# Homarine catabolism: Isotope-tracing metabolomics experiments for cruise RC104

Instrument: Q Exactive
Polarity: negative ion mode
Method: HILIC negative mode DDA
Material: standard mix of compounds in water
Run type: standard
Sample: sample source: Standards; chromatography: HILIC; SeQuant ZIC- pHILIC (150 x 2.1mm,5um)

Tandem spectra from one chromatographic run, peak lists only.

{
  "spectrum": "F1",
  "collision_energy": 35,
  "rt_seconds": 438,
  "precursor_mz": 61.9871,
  "MZ": [61.9952,61.9872],
  "ab": [31,100]
}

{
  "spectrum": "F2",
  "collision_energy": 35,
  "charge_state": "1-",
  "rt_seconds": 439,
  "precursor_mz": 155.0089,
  "MZ": [111.0189],
  "ab": [100]
}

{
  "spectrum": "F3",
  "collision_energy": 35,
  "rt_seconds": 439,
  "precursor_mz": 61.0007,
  "MZ": [60.9919],
  "ab": [100]
}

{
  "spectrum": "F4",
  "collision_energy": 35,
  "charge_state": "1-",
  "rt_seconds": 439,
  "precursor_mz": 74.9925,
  "MZ": [74.9926,72.9918,59.9661],
  "ab": [100,1,2]
}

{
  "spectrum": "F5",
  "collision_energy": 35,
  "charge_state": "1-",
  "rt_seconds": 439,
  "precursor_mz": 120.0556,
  "MZ": [120.0556,102.8999,99.9361],
  "ab": [100,3,3]
}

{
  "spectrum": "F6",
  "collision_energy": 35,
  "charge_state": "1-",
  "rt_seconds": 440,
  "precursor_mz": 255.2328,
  "MZ": [255.2329,217.4684],
  "ab": [100,1]
}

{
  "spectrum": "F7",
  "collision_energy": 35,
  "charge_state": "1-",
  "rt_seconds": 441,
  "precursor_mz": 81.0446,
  "MZ": [81.0446,65.0133,64.0181],
  "ab": [100,18,5]
}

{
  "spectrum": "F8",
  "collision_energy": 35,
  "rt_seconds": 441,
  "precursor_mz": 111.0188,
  "MZ": [111.0189,75.8873,68.0130,67.0289,52.0723,50.9128],
  "ab": [100,1,2,2,1,1]
}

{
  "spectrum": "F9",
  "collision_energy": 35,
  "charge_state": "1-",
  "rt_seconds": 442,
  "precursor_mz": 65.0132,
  "MZ": [65.0133,64.9691,64.0055],
  "ab": [100,2,2]
}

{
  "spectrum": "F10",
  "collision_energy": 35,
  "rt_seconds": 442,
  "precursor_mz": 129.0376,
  "MZ": [129.0376,118.9727,111.8438,111.0437,69.8811],
  "ab": [100,1,1,1,1]
}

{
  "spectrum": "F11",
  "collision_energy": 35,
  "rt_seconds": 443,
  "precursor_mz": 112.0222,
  "MZ": [112.0222,68.9946,51.0639],
  "ab": [100,10,2]
}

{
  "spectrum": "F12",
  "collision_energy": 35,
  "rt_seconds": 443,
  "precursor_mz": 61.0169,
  "MZ": [60.9919],
  "ab": [100]
}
